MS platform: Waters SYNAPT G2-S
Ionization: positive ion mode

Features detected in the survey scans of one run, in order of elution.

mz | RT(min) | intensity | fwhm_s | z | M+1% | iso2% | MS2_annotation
135.0307 | 7.36 | 3.6e4 | 12 | - | - | - |
306.0807 | 7.36 | 2.8e4 | 12 | - | - | - |
360.0107 | 7.36 | 8.0e3 | 12 | - | - | - |
344.0364 | 7.36 | 7.1e3 | 12 | - | - | - |
118.0869 | 7.42 | 8.5e5 | 17 | 1 | 5 | - |
156.0427 | 7.42 | 1.5e5 | 17 | - | - | - |
140.0688 | 7.42 | 1.0e5 | 17 | - | - | - |
257.1471 | 7.42 | 7.5e4 | 17 | - | - | - |
218.1387 | 7.42 | 2.1e4 | 17 | - | - | - |
112.0530 | 7.42 | 1.2e4 | 17 | - | - | - |
158.0405 | 7.42 | 9.6e3 | 17 | - | - | - |
153.0659 | 7.48 | 1.1e4 | 29 | - | - | - |
104.1077 | 7.62 | 1.5e5 | 21 | 1 | 6 | - |
439.1004 | 7.75 | 8.4e3 | 33 | 1 | 24 | - |
141.0487 | 7.83 | 1.6e4 | 15 | 1 | 9 | - |
118.0868 | 7.89 | 1.2e5 | 28 | - | - | - |
229.1547 | 7.89 | 2.4e4 | 17 | - | - | - |
200.1218 | 7.89 | 1.9e4 | 17 | 1 | 12 | - |
144.1025 | 7.89 | 1.8e4 | 20 | - | - | - |
282.0675 | 7.89 | 7.5e3 | 17 | - | - | - |
230.1865 | 7.95 | 3.0e4 | 12 | - | - | - |
201.9341 | 7.95 | 9.4e3 | 32 | - | - | - |
634.3136 | 7.95 | 8.1e3 | 17 | 1 | 35 | - |
216.1707 | 8.03 | 4.4e4 | 13 | - | - | - |
379.1426 | 8.03 | 3.3e4 | 17 | 1 | 17 | - |
335.1534 | 8.03 | 2.4e4 | 17 | 1 | 17 | - |
157.0975 | 8.03 | 1.2e4 | 13 | - | - | - |
100.0763 | 8.03 | 8.7e3 | 17 | - | - | - |
120.1024 | 8.09 | 9.7e4 | 22 | 1 | 5 | - |
102.0919 | 8.09 | 4.2e4 | 22 | 1 | 6 | - |
138.0554 | 8.17 | 1.3e5 | 17 | 1 | 7 | - |
262.1647 | 8.17 | 1.2e5 | 17 | 1 | 12 | - |
204.1234 | 8.23 | 2.2e5 | 12 | 1 | 8 | - |
145.0500 | 8.23 | 2.0e4 | 17 | - | - | - |
811.0297 | 8.23 | 1.8e4 | 34 | 1 | 19 | 41 |
136.0762 | 8.31 | 4.4e4 | 16 | 1 | 9 | - |
119.0497 | 8.31 | 3.4e4 | 16 | 1 | 9 | - |
123.0447 | 8.31 | 2.4e4 | 16 | - | - | - |
147.0446 | 8.31 | 2.0e4 | 16 | - | - | - |
165.0551 | 8.31 | 1.7e4 | 16 | - | - | - |
401.2501 | 8.31 | 9.9e3 | 12 | - | - | - |
795.0561 | 8.31 | 7.8e3 | 38 | 1 | 19 | 31 |
414.0019 | 8.37 | 4.2e4 | 37 | 1 | 8 | 16 |
288.9870 | 8.37 | 2.1e4 | 37 | - | - | - |
773.0752 | 8.43 | 2.1e5 | 38 | 1 | 16 | 26 |
126.0225 | 8.43 | 1.3e5 | 37 | 1 | 3 | 5 |
108.0120 | 8.43 | 2.2e4 | 37 | - | - | - |
789.0465 | 8.43 | 2.2e4 | 33 | 1 | 29 | 35 |
163.9780 | 8.43 | 1.8e4 | 38 | - | - | - |
539.0202 | 8.43 | 1.7e4 | 38 | 1 | 17 | 25 |
251.0367 | 8.43 | 1.7e4 | 16 | - | - | - |
751.0938 | 8.43 | 1.1e4 | 16 | 1 | 41 | 28 |
501.0651 | 8.43 | 9.5e3 | 16 | - | - | - |
376.0509 | 8.43 | 9.3e3 | 16 | - | - | - |
626.0791 | 8.43 | 9.0e3 | 16 | 1 | 21 | - |
523.0452 | 8.43 | 8.4e3 | 38 | 1 | 15 | 24 |
664.0313 | 8.43 | 7.2e3 | 21 | 1 | 34 | - |
186.0878 | 8.51 | 1.7e5 | 17 | - | - | - |
366.0583 | 8.51 | 5.9e4 | 21 | - | - | - |
402.1258 | 8.51 | 4.6e4 | 21 | 1 | 19 | - |
276.1442 | 8.51 | 4.6e4 | 21 | 1 | 14 | - |
258.1335 | 8.51 | 1.7e4 | 21 | 1 | 21 | - |
152.0711 | 8.51 | 1.4e4 | 24 | - | - | - |
174.1241 | 8.51 | 1.3e4 | 17 | - | - | - |
230.1389 | 8.51 | 1.3e4 | 21 | - | - | - |
269.1243 | 8.51 | 8.2e3 | 14 | - | - | - |
136.0624 | 8.58 | 1.0e5 | 14 | - | - | - |
110.0719 | 8.58 | 6.4e4 | 12 | - | - | - |
246.1814 | 8.58 | 3.6e4 | 45 | 1 | 13 | - |
258.1813 | 8.58 | 3.0e4 | 12 | - | - | - |
156.0773 | 8.58 | 2.7e4 | 12 | - | - | - |
148.0973 | 8.58 | 2.7e4 | 17 | - | - | - |
285.1920 | 8.58 | 2.1e4 | 24 | - | - | - |
157.0613 | 8.58 | 1.7e4 | 17 | - | - | - |
111.0558 | 8.58 | 1.6e4 | 17 | - | - | - |
496.3386 | 8.58 | 1.4e4 | 29 | 1 | 28 | - |
144.0661 | 8.58 | 1.1e4 | 17 | - | - | - |
248.1494 | 8.66 | 2.0e6 | 14 | 1 | 10 | 1 |
189.0762 | 8.66 | 7.9e4 | 14 | - | - | - |
617.3605 | 8.66 | 4.7e4 | 17 | - | - | - |
348.1696 | 8.66 | 2.0e4 | 14 | - | - | - |
203.0527 | 8.66 | 1.6e4 | 21 | - | - | - |
103.0396 | 8.66 | 1.5e4 | 14 | - | - | - |
276.0900 | 8.66 | 1.4e4 | 14 | - | - | - |
624.2935 | 8.66 | 1.4e4 | 17 | - | - | - |
145.0501 | 8.66 | 1.3e4 | 17 | - | - | - |
209.0922 | 8.66 | 1.2e4 | 25 | - | - | - |
294.1004 | 8.66 | 9.2e3 | 14 | - | - | - |
206.1025 | 8.66 | 9.0e3 | 21 | - | - | - |
184.0739 | 8.66 | 7.9e3 | 21 | - | - | - |
380.0948 | 8.72 | 1.3e5 | 21 | 1 | 12 | - |
364.1212 | 8.72 | 9.7e4 | 17 | 1 | 13 | - | C12H23NNaO10+
192.1234 | 8.72 | 4.4e4 | 30 | 1 | 8 | 5 |
201.0874 | 8.72 | 3.5e4 | 17 | - | - | - |
212.1048 | 8.72 | 3.2e4 | 21 | - | - | - |
183.0767 | 8.72 | 2.7e4 | 17 | - | - | - |
307.0436 | 8.72 | 1.5e4 | 21 | - | - | - |
158.0929 | 8.72 | 1.1e4 | 17 | - | - | - |
165.0661 | 8.72 | 9.6e3 | 21 | - | - | - |
534.2944 | 8.72 | 8.2e3 | 21 | - | - | - |
171.0768 | 8.72 | 7.4e3 | 21 | - | - | - |
220.1178 | 8.72 | 7.1e3 | 26 | - | - | - |
249.1342 | 8.72 | 6.9e3 | 26 | - | - | - |
241.0795 | 8.72 | 6.8e3 | 21 | - | - | - |
202.0689 | 8.80 | 2.4e4 | 16 | - | - | - |
162.1129 | 8.80 | 2.3e4 | 16 | - | - | - |
218.1389 | 8.80 | 1.1e4 | 12 | - | - | - |
143.0310 | 8.80 | 1.1e4 | 30 | - | - | - |
134.0815 | 8.80 | 9.1e3 | 21 | - | - | - |
204.1345 | 8.86 | 3.3e5 | 21 | 1 | 7 | - |
216.0980 | 8.86 | 1.7e5 | 26 | - | - | - |
516.3129 | 8.86 | 5.6e4 | 12 | - | - | - |
357.2494 | 8.86 | 4.7e4 | 59 | 1 | 21 | - |
157.0975 | 8.86 | 4.4e4 | 21 | 1 | 7 | - |
262.1284 | 8.86 | 2.6e4 | 17 | - | - | - |
241.1548 | 8.86 | 2.3e4 | 66 | 1 | 17 | - |
158.1291 | 8.86 | 2.1e4 | 21 | - | - | - |
227.1031 | 8.86 | 8.9e3 | 25 | - | - | - |
116.0711 | 8.86 | 7.8e3 | 21 | - | - | - |
280.1589 | 8.93 | 2.4e4 | 16 | - | - | - |
324.1486 | 8.93 | 1.1e4 | 12 | - | - | - |
186.1063 | 9.01 | 1.9e6 | 17 | 1 | 8 | 3 |
230.0961 | 9.01 | 8.8e5 | 17 | 1 | 9 | 4 | C9H16N3O2S+
457.1679 | 9.01 | 3.5e5 | 17 | 1 | 19 | - |
497.1383 | 9.01 | 3.1e5 | 14 | 1 | 19 | 15 |
127.0330 | 9.01 | 3.0e5 | 17 | 1 | 5 | 3 |
268.0516 | 9.01 | 2.6e5 | 21 | 1 | 9 | 9 |
495.1238 | 9.01 | 1.7e5 | 21 | 1 | 20 | - |
481.1651 | 9.01 | 1.5e5 | 14 | 1 | 20 | - |
479.1497 | 9.01 | 6.5e4 | 21 | 1 | 21 | - |
252.0778 | 9.01 | 5.8e4 | 17 | - | - | - |
184.0907 | 9.01 | 5.4e4 | 30 | - | - | - |
185.0975 | 9.01 | 3.7e4 | 25 | - | - | - |
164.9888 | 9.01 | 3.7e4 | 26 | - | - | - |
310.1154 | 9.01 | 2.4e4 | 17 | 1 | 18 | 23 |
326.1103 | 9.01 | 2.3e4 | 17 | 1 | 17 | - |
398.0944 | 9.01 | 2.3e4 | 17 | 1 | 18 | - |
244.1129 | 9.01 | 2.1e4 | 14 | - | - | - |
180.9835 | 9.01 | 1.7e4 | 26 | - | - | - |
229.0878 | 9.01 | 1.5e4 | 17 | - | - | - |
436.0506 | 9.01 | 1.3e4 | 21 | - | - | - |
224.0621 | 9.01 | 1.3e4 | 26 | - | - | - |
354.1050 | 9.01 | 1.0e4 | 26 | - | - | - |
392.0609 | 9.01 | 8.2e3 | 17 | - | - | - |
244.0752 | 9.01 | 8.2e3 | 22 | 1 | 27 | - |
413.1782 | 9.01 | 7.9e3 | 14 | - | - | - |
228.0803 | 9.01 | 7.3e3 | 30 | - | - | - |
408.0556 | 9.01 | 6.9e3 | 17 | - | - | - |
176.1285 | 9.07 | 1.9e5 | 17 | 1 | 8 | - |
245.1607 | 9.07 | 7.7e4 | 12 | - | - | - |
297.1442 | 9.07 | 1.5e4 | 17 | - | - | - |
117.0551 | 9.07 | 1.1e4 | 17 | - | - | - |
344.2064 | 9.15 | 2.4e4 | 14 | - | - | - |
144.0660 | 9.15 | 1.8e4 | 34 | - | - | - |
160.0974 | 9.21 | 1.7e5 | 17 | 1 | 7 | - |
100.0762 | 9.21 | 2.3e4 | 17 | - | - | - |
758.2194 | 9.21 | 1.3e4 | 42 | 1 | 75 | 62 |
832.2384 | 9.21 | 1.1e4 | 42 | 1 | 83 | 72 |
684.2017 | 9.21 | 7.4e3 | 50 | - | - | - |
159.1134 | 9.21 | 7.1e3 | 21 | - | - | - |
270.0641 | 9.30 | 4.1e5 | 12 | 1 | 8 | - | C8H16NO7S+
252.0538 | 9.30 | 2.1e5 | 16 | 1 | 8 | - |
326.0303 | 9.30 | 5.4e4 | 12 | - | - | - |
143.0819 | 9.30 | 5.0e4 | 12 | 1 | 7 | - |
290.0093 | 9.30 | 4.7e4 | 21 | - | - | - |
204.0327 | 9.30 | 3.5e4 | 16 | - | - | - |
126.0226 | 9.30 | 3.1e4 | 25 | - | - | - |
138.0226 | 9.30 | 2.9e4 | 12 | - | - | - |
241.9884 | 9.30 | 1.8e4 | 12 | - | - | - |
348.0123 | 9.30 | 1.5e4 | 12 | - | - | - |
274.0352 | 9.30 | 1.1e4 | 16 | - | - | - |
192.0328 | 9.30 | 7.0e3 | 21 | - | - | - |
203.1393 | 9.36 | 3.8e5 | 30 | - | - | - |
510.1943 | 9.36 | 1.8e4 | 17 | - | - | - |
283.0624 | 9.36 | 1.1e4 | 26 | - | - | - |
261.1442 | 9.42 | 2.0e4 | 17 | - | - | - |
132.1025 | 9.42 | 1.1e4 | 12 | - | - | - |
306.0070 | 9.42 | 7.9e3 | 21 | - | - | - |
363.9862 | 9.50 | 5.7e5 | 17 | - | - | - |
243.9444 | 9.50 | 1.3e5 | 17 | - | - | - |
365.9843 | 9.50 | 9.4e4 | 17 | - | - | - |
308.0196 | 9.50 | 4.7e4 | 12 | - | - | - |
691.0066 | 9.50 | 2.0e4 | 12 | - | - | - |
168.0327 | 9.50 | 1.7e4 | 12 | - | - | - |
234.0432 | 9.50 | 1.5e4 | 12 | - | - | - |
163.9779 | 9.50 | 1.2e4 | 12 | - | - | - |
201.9338 | 9.50 | 8.3e3 | 21 | - | - | - |
469.0957 | 9.56 | 3.1e4 | 21 | 1 | 17 | - |
195.9776 | 9.64 | 4.4e4 | 14 | - | - | - |
165.9671 | 9.70 | 1.9e5 | 12 | - | - | - |
167.9652 | 9.70 | 2.2e4 | 12 | - | - | - |
361.9202 | 9.79 | 1.9e4 | 16 | - | - | - |
263.9435 | 9.79 | 1.7e4 | 12 | - | - | - |
401.8552 | 9.79 | 1.2e4 | 16 | - | - | - |
557.8736 | 9.79 | 1.1e4 | 16 | - | - | - |
695.7853 | 9.79 | 9.4e3 | 16 | - | - | - |
507.0510 | 9.79 | 9.0e3 | 21 | - | - | - |
499.8321 | 9.79 | 8.9e3 | 16 | - | - | - |
833.6965 | 9.79 | 8.3e3 | 16 | - | - | - |
176.8758 | 9.85 | 1.1e6 | 26 | 1 | 1 | 19 |
